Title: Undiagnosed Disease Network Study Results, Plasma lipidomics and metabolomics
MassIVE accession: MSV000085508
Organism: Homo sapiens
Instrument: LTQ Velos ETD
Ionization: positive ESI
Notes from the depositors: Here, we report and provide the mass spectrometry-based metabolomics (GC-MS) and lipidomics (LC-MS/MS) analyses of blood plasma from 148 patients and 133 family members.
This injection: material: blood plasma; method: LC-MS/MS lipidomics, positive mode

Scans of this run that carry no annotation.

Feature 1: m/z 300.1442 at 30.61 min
over 50%: 283.1643	282.2140	199.0804 | 10 to 50%: 200.1640	258.2049 | up to 10%: 254.1682	281.3114	272.2112	101.1305	215.0793	225.1742	212.1707	265.2590

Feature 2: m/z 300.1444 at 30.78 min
over 50%: 283.1723	282.1684 | 10 to 50%: 199.0691	200.1741	240.2321	258.2806	244.1951 | up to 10%: 239.2878	214.9720	212.2367	281.3489	268.3270	264.1668	254.2648	211.1525	265.1260	272.0387	123.1619

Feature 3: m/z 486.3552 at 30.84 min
over 50%: 343.1278	255.2359	265.1460	311.2903	367.3533	283.2655	123.0428	278.1038	254.2195	410.7397 | 10 to 50%: 90.8956	360.2767	177.1056

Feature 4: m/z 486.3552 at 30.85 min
over 50%: 399.2606 | 10 to 50%: 468.3864	469.4056	401.1044	467.5556	428.2704 | up to 10%: 426.3471	477.7591	451.2953	441.4403	450.3740

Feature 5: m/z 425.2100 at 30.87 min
over 50%: 365.1559	407.2825 | 10 to 50%: 408.3177	295.1978	406.3854	389.3024 | up to 10%: 379.3114	367.0924	351.2630	383.2711	337.2462	281.2390	239.0673	267.1863	123.1066	237.1695	195.1590	251.2084	311.2457	323.2323

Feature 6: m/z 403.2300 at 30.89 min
over 50%: 283.2905 | 10 to 50%: 329.1464	284.3098	385.2676 | up to 10%: 384.3136

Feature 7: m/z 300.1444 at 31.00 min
over 50%: 283.1912	199.0738 | 10 to 50%: 200.1794	240.1517 | up to 10%: 254.2057	241.0910	281.1522	244.1907	242.0964	215.1725	256.1210	255.2161	198.0176	257.2272	211.2609	277.1274	187.1660	265.2712

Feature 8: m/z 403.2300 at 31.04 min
over 50%: 283.2793 | 10 to 50%: 329.1448	284.2834	385.3330 | up to 10%: 384.3251

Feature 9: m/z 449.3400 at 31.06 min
over 50%: 431.3360 | 10 to 50%: 389.1514	335.1732	391.2648	141.1414	430.5208	291.1944	239.2191	369.3915	413.2567	432.2405	387.2472	405.2272	289.2739	407.2410	142.1018	367.1391	290.2631 | up to 10%: 309.2812	361.2379	349.4212	414.3237	346.3855	343.3733	336.1748	277.2130	375.3042	133.1003

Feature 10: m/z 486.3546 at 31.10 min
over 50%: 399.2848 | 10 to 50%: 469.3377	468.4561	401.2527	426.3596 | up to 10%: 451.3707	428.3693	283.3265	442.3103	477.5040	412.1545	427.4337	425.5095	397.4755	410.4352	450.2709

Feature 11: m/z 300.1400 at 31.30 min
over 50%: 283.1610	282.2147	199.1100 | 10 to 50%: 200.1674	240.2384	281.2497	264.2423 | up to 10%: 254.2775	211.2631	258.2694	256.1672	265.1804	239.2369	244.2192	241.0647	123.0759

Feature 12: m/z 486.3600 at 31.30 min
over 50%: 343.1252	311.2986	283.2645	255.2323	194.9059	420.8957 | 10 to 50%: 403.2557	201.1578	464.7777	240.9142	94.0025	220.7731	176.9935

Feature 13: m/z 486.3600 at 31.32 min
over 50%: 399.2885	468.2605	469.2932 | 10 to 50%: 401.2167	451.3920	426.3567	428.2218 | up to 10%: 325.3206	441.7152	423.3855	337.3387	396.4447	367.3315	450.4121	427.2149	398.2534	425.4087

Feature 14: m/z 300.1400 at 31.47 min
over 50%: 283.2466	282.3046	199.0157	200.0813 | 10 to 50%: 281.2483	254.2550	240.2865	272.0927	258.2879 | up to 10%: 264.3150	212.1403	225.2222	273.3059	265.2328	242.2930	241.1687	226.1511	257.1970	173.1845	203.9139	215.1367	211.1330	230.2481

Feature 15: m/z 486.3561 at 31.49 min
over 50%: 283.2638	311.2918	106.0494	161.1084	343.1266	190.0207	415.8266	401.2691	152.9804

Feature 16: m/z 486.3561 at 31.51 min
over 50%: 399.2306	469.2682 | 10 to 50%: 468.3846	401.1560	426.2536	428.3214	451.3762 | up to 10%: 467.4994	450.3309	477.3590	442.5013	427.4829	441.3830	283.2476	423.3380	440.4149	414.2058	255.2947

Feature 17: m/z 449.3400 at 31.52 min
over 50%: 431.3340 | 10 to 50%: 335.1640	389.2783	291.1398	432.4062	141.1234	391.1841	413.4018	142.1240	290.2074	369.3090	403.3475	405.2063	239.1694	361.4286 | up to 10%: 407.2537	430.3522	364.1140	319.2307	309.2010	367.0859	349.3081	289.2188	308.1948	375.1852	337.3469	387.3818	205.0407

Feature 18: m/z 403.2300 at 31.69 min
over 50%: 283.2440 | 10 to 50%: 329.1150	284.2197	385.2505 | up to 10%: 384.2208

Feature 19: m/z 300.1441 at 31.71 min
over 50%: 283.1560	282.2152	199.1099 | 10 to 50%: 200.1225	254.2295	264.1317	281.2902	240.2878 | up to 10%: 258.3015	241.2454	242.2026	244.2549	268.2376	189.1728	265.2033	272.1596	168.1946	136.9505	269.8883	259.0894

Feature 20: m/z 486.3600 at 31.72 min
over 50%: 123.0412	343.1281	265.1397	311.2954	283.2643	398.1853	281.1383	343.2245	281.9638	312.9766	113.0317 | 10 to 50%: 229.2279	143.1083	195.8669	360.9694	105.0138	391.1454	312.0242	148.9802	248.2680	137.9096

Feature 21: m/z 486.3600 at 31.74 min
over 50%: 399.1784	469.2806 | 10 to 50%: 468.3903	428.2527	401.2366	467.5086	477.7947	426.3646 | up to 10%: 450.2282	451.1965	311.3183	410.1747

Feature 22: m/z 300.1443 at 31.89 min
over 50%: 283.2188	282.2026 | 10 to 50%: 199.0414	200.1444	258.0586	240.2372	242.0851 | up to 10%: 265.2575	239.2112	264.2274	272.3139	211.2456	212.1846	187.2165	196.2177	226.2644	244.2502	237.2020	253.1909

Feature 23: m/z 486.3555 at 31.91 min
over 50%: 283.2623	343.1302	311.2941	343.2173	329.1729	255.2334 | 10 to 50%: 251.1439	209.0829	413.8775	120.1050	102.9435	241.1702	269.0320	344.2059	162.8739	267.2146

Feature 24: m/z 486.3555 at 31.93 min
over 50%: 399.2222 | 10 to 50%: 468.3937	469.3133	426.2987	401.0645	467.7148 | up to 10%: 451.3146	477.5443	428.3802	367.4171

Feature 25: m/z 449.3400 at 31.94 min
over 50%: 431.3786 | 10 to 50%: 335.0716	389.2435	391.2917	432.3489	361.1539	291.2314	290.1324	369.4048	349.2551	239.2292	413.2799	364.3520	405.3071 | up to 10%: 440.4482	403.3934	309.2530	299.2852	319.3146	289.2378	279.2217	367.2325	414.1930	387.3440	221.2283	333.2822	293.2495	385.2595

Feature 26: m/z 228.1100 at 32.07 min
over 50%: 210.1531	211.2304 | 10 to 50%: 193.2367	168.1799	209.1092	186.9949	170.1074	182.1946	175.2242	167.1747	192.2488	152.0023 | up to 10%: 137.0710	141.0952	212.9966	95.1332	147.1810	115.9909	188.0035	172.1402	174.2117

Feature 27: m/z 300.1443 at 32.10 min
over 50%: 283.2458	282.2533	199.1024 | 10 to 50%: 200.2189	240.1926	281.3141 | up to 10%: 258.0359	212.0759	170.2134	272.1754	254.2410	215.0732	99.0617	255.1830	264.1121	211.1405	225.1195	265.1721	253.1068	169.1832	242.0875	256.0900	257.2427

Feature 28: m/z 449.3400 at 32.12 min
over 50%: 431.2772 | 10 to 50%: 389.3480	335.1712	291.1576	391.2412	239.2016	432.3576	413.2720	141.1556	290.2203	369.3085	403.3846 | up to 10%: 361.3356	309.2208	405.3184	440.6791	319.0741	133.1396	386.3297	305.2175	308.3079	404.3546	387.2232

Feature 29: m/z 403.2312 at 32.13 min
over 50%: 283.2698 | 10 to 50%: 329.1489	284.2555 | up to 10%: 385.3339	384.2716

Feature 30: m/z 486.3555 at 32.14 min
over 50%: 283.2628	255.2327	106.0503	311.2955	112.8773	358.9134	426.6916 | 10 to 50%: 432.4485	103.0861	340.8232	426.3286	277.9944

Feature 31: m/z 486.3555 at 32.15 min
over 50%: 399.2369	469.2932	468.3598 | 10 to 50%: 401.0638	426.2558	451.2980	428.2644 | up to 10%: 398.2049	427.2829	450.4124	311.3231	355.2976	283.3072	353.3938

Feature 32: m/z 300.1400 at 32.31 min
over 50%: 283.2218	282.3450	199.1047 | 10 to 50%: 200.2076	240.2253	281.6975	272.3000	244.1457	264.1699	273.3301 | up to 10%: 258.3248	237.2143	243.1427	265.1791	226.2222	257.7138	242.1341	215.1177	255.2902	137.1753	213.1961	167.1366	225.1303	253.7324	256.0175	222.1708	169.2020

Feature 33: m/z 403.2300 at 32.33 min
over 50%: 283.2744 | 10 to 50%: 329.1330	284.2364	385.3161 | up to 10%: 384.3037

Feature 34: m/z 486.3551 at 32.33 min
over 50%: 311.2921	255.2331	343.1342	468.4665	330.3207	160.9137	121.1024	309.7690	411.1592	454.3822 | 10 to 50%: 243.2846	248.2723	95.0156	94.8721

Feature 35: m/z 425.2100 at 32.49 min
over 50%: 365.2384	407.3310 | 10 to 50%: 408.3695	295.2433	406.3387	367.2984 | up to 10%: 337.1790	364.4382	281.1133	379.3177	389.4104	369.2886	340.3859	251.1341	351.2671	237.2195	381.1921	363.3129	239.2081	383.2697	343.1980	309.0991	123.1275	323.2191	321.0317	311.1675	137.1049	253.2503

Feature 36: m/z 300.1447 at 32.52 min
over 50%: 283.1745	282.1912	199.1601 | 10 to 50%: 240.1902	200.0125	258.1560	281.2306 | up to 10%: 214.9478	272.1942	239.2088	254.1479	225.2471	225.9250	196.2267	243.2090	244.2603	268.2573	265.1961	220.1226	228.2550	257.3041	211.2109	242.1523	241.1636	264.2235

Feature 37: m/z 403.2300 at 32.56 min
over 50%: 283.2979 | 10 to 50%: 329.1613	284.2862	385.3150 | up to 10%: 384.2845

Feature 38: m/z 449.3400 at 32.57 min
over 50%: 431.3951 | 10 to 50%: 389.2301	335.1043	432.3019	391.3264	291.2010	413.3531	290.2465	369.4344	361.2888	239.2967	142.1889	403.3163 | up to 10%: 405.2349	289.2047	414.3463	364.2008	319.2161	387.2636	133.1537	336.1321	343.2848	321.2647	407.2483	309.2165	373.4386	440.3901	305.2501

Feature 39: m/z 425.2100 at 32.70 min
over 50%: 365.2328	407.3262 | 10 to 50%: 408.3148	406.4203	295.1307 | up to 10%: 367.1617	337.2068	389.3305	281.1233	383.3417	237.1916	379.2726	381.1792	351.2838	123.0430	193.1659	293.2126	369.2682

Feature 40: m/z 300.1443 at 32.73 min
over 50%: 283.1768	282.2126 | 10 to 50%: 199.0652	200.2494	240.2755	254.2558	243.1083 | up to 10%: 226.2485	264.1284	241.2484	258.1285	273.1861	265.1643	111.1319	256.2366	212.1493	242.0381	137.0843	257.1879

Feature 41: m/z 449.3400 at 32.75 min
over 50%: 431.2865	449.3449 | 10 to 50%: 335.1336	389.1337	432.1528	291.2098	391.2598	141.0966	290.1240	430.3824	142.1544	413.2946	239.0568	405.3125	403.2418	289.0935	369.3831 | up to 10%: 299.2745	387.3576	361.2433	132.9942	309.2613	319.1494	367.2390	349.1206	440.2315	343.4153	221.0531

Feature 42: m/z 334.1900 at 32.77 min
over 50%: 215.1281	334.1874 | 10 to 50%: 104.9922 | up to 10%: 316.1900	241.2718	119.0853	249.0152	99.0438

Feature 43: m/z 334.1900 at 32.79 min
over 50%: 316.2358	215.0905	317.2224 | 10 to 50%: 299.2686	101.0575	306.3660	274.2599	298.2939	290.2327	99.1324	276.1032	292.2764	171.1974	203.1542	249.1943	157.0747	113.1394	169.1980	149.1168	220.9089	152.0290	201.1694	259.1985	288.3040	289.3388 | up to 10%: 131.0904	187.2126	115.1389

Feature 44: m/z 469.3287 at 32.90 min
over 50%: 451.3070	452.3633 | 10 to 50%: 329.1852	409.2825	450.4494	411.3186	213.1532 | up to 10%: 427.3730	381.2778	339.2490	433.4746	283.1959	408.3529	297.1372	423.2668	239.2723	225.0516	395.2440

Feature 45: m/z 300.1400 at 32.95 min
over 50%: 283.1416	282.1780 | 10 to 50%: 199.0612	200.1927	258.1569	254.3008	240.2466	211.1861	257.1604 | up to 10%: 256.2363	281.2687	243.1549	300.1425	110.9858	169.1016	273.1832	241.1335	237.2156	238.1746	265.2473	264.2694	101.1157	272.2088	218.0983	241.9839

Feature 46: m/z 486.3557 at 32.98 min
over 50%: 283.2629	343.1288	311.2950	123.0416	343.2222	215.1262	329.1750 | 10 to 50%: 241.8670	116.0633	441.7156	436.1190	100.0753	121.9977

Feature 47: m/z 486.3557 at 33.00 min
over 50%: 399.2563 | 10 to 50%: 469.3374	468.4750	401.1465	467.8331	426.3775 | up to 10%: 451.2954	428.3632	450.4630	283.3273	444.3715	441.5016	372.2204	425.4801	427.2698	477.3428

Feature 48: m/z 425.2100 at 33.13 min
over 50%: 365.2004	407.3111 | 10 to 50%: 408.3108	406.4724	367.2633 | up to 10%: 295.1668	281.2771	337.2333	379.3159	389.2919	365.9939	381.3399	251.2343	307.2749	323.2266	364.3608	267.1988	343.3017	293.1241	123.1179	335.2917	249.1155	351.2799	237.1223	311.2867	233.1900

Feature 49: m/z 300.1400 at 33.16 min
over 50%: 283.2615	282.2458	199.0779 | 10 to 50%: 200.0858	240.1341 | up to 10%: 254.2571	239.2307	244.0925	273.2776	265.2226	258.1934	212.1678	155.1522	225.1761	242.2780	256.2636	272.1880

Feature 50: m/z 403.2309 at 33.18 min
over 50%: 283.2800 | 10 to 50%: 329.1463	284.2634 | up to 10%: 385.2414	384.2745

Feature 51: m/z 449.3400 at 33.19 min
over 50%: 431.2198 | 10 to 50%: 335.1692	389.2472	290.1357	291.0996	391.2069	141.0864	432.2075	142.1181	369.3338	413.2562	361.3083	289.0910 | up to 10%: 239.2162	403.3507	405.2395	309.2669	308.3531	319.1490	387.3380	133.0883	367.2750	375.1953	414.3108	349.2711	277.1444	99.0537	440.1658
